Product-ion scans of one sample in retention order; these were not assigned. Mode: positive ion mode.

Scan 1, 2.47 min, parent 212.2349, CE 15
54.084 -- 15
65.015 -- 15
73.082 -- 15
75.080 -- 16
82.115 -- 18
99.915 -- 13
114.036 -- 19
144.079 -- 11
153.140 -- 35
156.119 -- 11
169.070 -- 11
173.953 -- 18
176.825 -- 20
187.098 -- 14
195.184 -- 16
196.171 -- 14
205.832 -- 11
212.236 -- 100

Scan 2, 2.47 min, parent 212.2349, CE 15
53.925 -- 12
82.074 -- 10
92.053 -- 14
117.058 -- 13
127.040 -- 13
153.017 -- 8
160.102 -- 16
164.069 -- 9
169.073 -- 16
170.098 -- 16
173.980 -- 9
185.104 -- 19
196.074 -- 16
197.079 -- 10
199.121 -- 9
200.128 -- 13
201.149 -- 26
212.236 -- 100

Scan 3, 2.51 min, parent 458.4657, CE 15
91.054 -- 2
212.235 -- 14
213.232 -- 2
213.238 -- 3
366.405 -- 39
367.410 -- 14
368.408 -- 3
369.430 -- 2
381.349 -- 2
458.466 -- 100

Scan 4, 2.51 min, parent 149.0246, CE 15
57.401 -- 100
100.226 -- 39
109.075 -- 90
125.232 -- 54

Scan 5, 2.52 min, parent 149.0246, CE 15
93.059 -- 100
105.069 -- 30
132.992 -- 78
149.022 -- 28

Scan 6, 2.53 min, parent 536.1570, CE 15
140.115 -- 6
149.041 -- 9
248.897 -- 15
281.048 -- 100
282.049 -- 29
282.275 -- 6
282.295 -- 7
283.043 -- 15
283.261 -- 9
327.959 -- 7
341.016 -- 8
343.010 -- 9
415.034 -- 15
485.328 -- 12
488.409 -- 5
503.104 -- 5
505.089 -- 5
505.099 -- 7

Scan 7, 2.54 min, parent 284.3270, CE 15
77.984 -- 2
138.086 -- 2
150.054 -- 2
171.102 -- 2
185.118 -- 3
199.116 -- 2
203.965 -- 2
209.131 -- 2
226.140 -- 2
232.098 -- 2
237.107 -- 3
239.100 -- 2
240.230 -- 19
241.231 -- 6
252.945 -- 3
258.134 -- 2
282.721 -- 2
284.327 -- 100

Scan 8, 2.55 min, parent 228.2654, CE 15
117.931 -- 2
122.093 -- 3
143.071 -- 2
148.111 -- 2
149.067 -- 4
151.035 -- 6
165.106 -- 2
170.095 -- 2
184.165 -- 2
186.100 -- 5
198.123 -- 2
200.137 -- 2
210.091 -- 4
212.117 -- 2
213.072 -- 2
214.146 -- 2
223.965 -- 2
228.266 -- 100

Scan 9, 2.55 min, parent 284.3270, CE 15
98.078 -- 2
139.120 -- 2
151.059 -- 2
155.016 -- 2
155.083 -- 3
166.084 -- 2
178.961 -- 2
186.972 -- 3
210.185 -- 4
217.063 -- 2
225.230 -- 2
240.231 -- 21
241.230 -- 2
264.168 -- 2
267.003 -- 2
268.117 -- 2
278.237 -- 2
284.327 -- 100

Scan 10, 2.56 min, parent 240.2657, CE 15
98.975 -- 8
121.096 -- 18
127.108 -- 10
139.133 -- 7
140.145 -- 8
145.086 -- 13
148.114 -- 11
158.094 -- 9
161.105 -- 13
168.083 -- 8
168.959 -- 7
180.171 -- 8
186.101 -- 12
199.119 -- 10
200.140 -- 10
200.145 -- 10
209.103 -- 9
240.266 -- 100

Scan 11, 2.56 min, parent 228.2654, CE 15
85.076 -- 2
140.053 -- 1
151.036 -- 4
157.082 -- 1
169.082 -- 1
172.097 -- 1
172.109 -- 4
181.072 -- 1
184.167 -- 14
197.105 -- 3
198.093 -- 2
201.103 -- 1
204.017 -- 2
210.090 -- 5
213.139 -- 2
218.042 -- 2
222.198 -- 2
228.266 -- 100

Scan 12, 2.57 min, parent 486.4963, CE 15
69.068 -- 2
198.218 -- 1
212.232 -- 4
212.236 -- 6
213.235 -- 2
227.252 -- 2
240.267 -- 10
241.267 -- 1
277.185 -- 1
290.278 -- 1
394.435 -- 30
395.096 -- 1
395.440 -- 10
396.436 -- 1
400.980 -- 4
473.183 -- 2
479.561 -- 1
486.497 -- 100

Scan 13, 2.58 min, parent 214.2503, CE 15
71.930 -- 28
105.067 -- 28
106.066 -- 57
109.075 -- 28
127.040 -- 20
134.940 -- 18
152.951 -- 14
158.097 -- 16
159.082 -- 18
173.109 -- 19
173.130 -- 25
174.126 -- 27
185.077 -- 19
187.119 -- 18
196.073 -- 38
199.093 -- 28
201.129 -- 18
214.253 -- 100

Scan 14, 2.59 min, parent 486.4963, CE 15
58.063 -- 2
58.067 -- 2
198.218 -- 3
202.959 -- 2
212.235 -- 10
213.242 -- 2
240.264 -- 6
240.269 -- 4
241.268 -- 3
270.070 -- 2
301.175 -- 2
332.139 -- 2
394.437 -- 49
395.439 -- 14
412.015 -- 2
486.496 -- 100

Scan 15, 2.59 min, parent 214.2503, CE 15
120.068 -- 17
126.126 -- 21
128.049 -- 25
134.060 -- 13
137.024 -- 21
145.072 -- 8
153.062 -- 19
158.092 -- 11
158.096 -- 25
159.088 -- 9
159.168 -- 10
181.057 -- 19
182.097 -- 9
187.122 -- 10
196.078 -- 7
199.130 -- 10
202.071 -- 14
214.251 -- 100

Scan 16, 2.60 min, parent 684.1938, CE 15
73.046 -- 9
147.065 -- 18
207.030 -- 33
221.083 -- 41
222.083 -- 11
266.995 -- 27
281.048 -- 25
341.013 -- 100
342.014 -- 44
343.010 -- 27
355.066 -- 37
356.066 -- 10
357.062 -- 10
400.978 -- 14
429.082 -- 73
430.084 -- 35
431.081 -- 17
684.192 -- 54

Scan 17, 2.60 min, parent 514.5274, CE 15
91.053 -- 1
128.964 -- 1
133.139 -- 1
226.250 -- 2
240.264 -- 13
241.267 -- 2
318.315 -- 1
396.799 -- 1
419.425 -- 2
422.464 -- 32
423.468 -- 12
424.467 -- 1
424.476 -- 2
514.528 -- 100

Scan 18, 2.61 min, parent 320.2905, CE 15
91.052 -- 37
92.057 -- 22
146.091 -- 20
180.887 -- 18
183.090 -- 18
186.017 -- 35
197.088 -- 19
212.099 -- 20
212.233 -- 41
218.032 -- 18
218.107 -- 22
221.100 -- 25
228.231 -- 60
248.983 -- 18
281.044 -- 64
303.286 -- 38
305.223 -- 31
320.291 -- 100

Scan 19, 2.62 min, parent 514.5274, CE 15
58.067 -- 2
91.054 -- 2
224.827 -- 3
226.251 -- 1
240.266 -- 22
241.270 -- 2
350.236 -- 1
422.465 -- 45
423.466 -- 7
424.473 -- 2
495.434 -- 2
514.527 -- 100

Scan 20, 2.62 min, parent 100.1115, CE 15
70.500 -- 100

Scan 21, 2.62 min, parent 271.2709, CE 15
105.067 -- 12
117.068 -- 11
125.106 -- 17
125.910 -- 14
133.098 -- 11
134.060 -- 10
134.096 -- 13
155.075 -- 13
187.002 -- 12
198.089 -- 11
198.126 -- 12
202.087 -- 23
207.250 -- 15
214.156 -- 18
239.048 -- 11
240.230 -- 100
254.251 -- 10
255.132 -- 10

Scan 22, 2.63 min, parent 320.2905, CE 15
78.985 -- 38
96.078 -- 37
144.079 -- 61
147.090 -- 39
152.106 -- 62
154.084 -- 41
173.113 -- 41
209.135 -- 42
229.060 -- 48
233.045 -- 75
249.107 -- 37
250.167 -- 72
255.101 -- 65
263.203 -- 42
265.097 -- 84
281.050 -- 41
295.108 -- 53
320.292 -- 100

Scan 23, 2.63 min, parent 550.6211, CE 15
106.874 -- 1
204.186 -- 1
240.112 -- 1
275.120 -- 1
278.267 -- 1
283.263 -- 1
298.344 -- 6
299.347 -- 1
352.920 -- 1
359.196 -- 1
377.855 -- 1
385.420 -- 1
419.987 -- 1
446.064 -- 1
519.112 -- 1
532.980 -- 1
548.270 -- 1
550.620 -- 100

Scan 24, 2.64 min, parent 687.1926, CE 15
147.064 -- 23
207.031 -- 33
221.084 -- 18
266.992 -- 24
267.996 -- 18
283.050 -- 18
326.978 -- 23
341.013 -- 33
342.009 -- 19
342.016 -- 39
343.010 -- 100
344.012 -- 21
356.065 -- 28
357.062 -- 30
430.084 -- 28
431.078 -- 45
432.075 -- 20
687.190 -- 49

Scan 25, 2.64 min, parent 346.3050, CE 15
71.088 -- 9
91.052 -- 12
115.055 -- 11
135.095 -- 9
145.048 -- 11
153.104 -- 10
159.009 -- 8
191.068 -- 12
193.014 -- 12
204.982 -- 18
212.203 -- 19
212.211 -- 13
240.230 -- 17
248.025 -- 11
254.245 -- 41
259.120 -- 12
316.159 -- 17
346.306 -- 100

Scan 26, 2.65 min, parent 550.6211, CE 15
83.083 -- 1
246.110 -- 1
297.330 -- 1
298.341 -- 9
299.344 -- 2
325.209 -- 2
343.924 -- 1
352.270 -- 1
358.886 -- 1
384.385 -- 2
387.675 -- 1
422.698 -- 1
456.093 -- 1
466.906 -- 1
476.363 -- 1
491.097 -- 1
498.346 -- 1
550.620 -- 100

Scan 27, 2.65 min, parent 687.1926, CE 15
207.029 -- 17
221.081 -- 31
223.080 -- 27
266.993 -- 24
267.996 -- 22
281.049 -- 21
341.007 -- 23
341.016 -- 30
342.015 -- 49
343.011 -- 83
344.010 -- 27
357.066 -- 23
429.082 -- 21
430.082 -- 18
431.076 -- 31
431.086 -- 28
432.081 -- 28
687.191 -- 100

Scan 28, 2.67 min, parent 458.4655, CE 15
58.064 -- 2
91.054 -- 2
198.220 -- 3
212.235 -- 30
213.239 -- 7
230.079 -- 2
282.290 -- 2
366.404 -- 52
367.407 -- 14
369.416 -- 2
408.786 -- 2
458.466 -- 100

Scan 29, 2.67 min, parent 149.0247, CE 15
77.004 -- 79
132.993 -- 65
133.070 -- 100

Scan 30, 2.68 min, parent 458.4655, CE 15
58.065 -- 2
198.219 -- 4
212.234 -- 20
213.237 -- 4
366.403 -- 49
367.406 -- 14
368.416 -- 2
458.465 -- 100

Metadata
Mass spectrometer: Waters SYNAPT G2-S
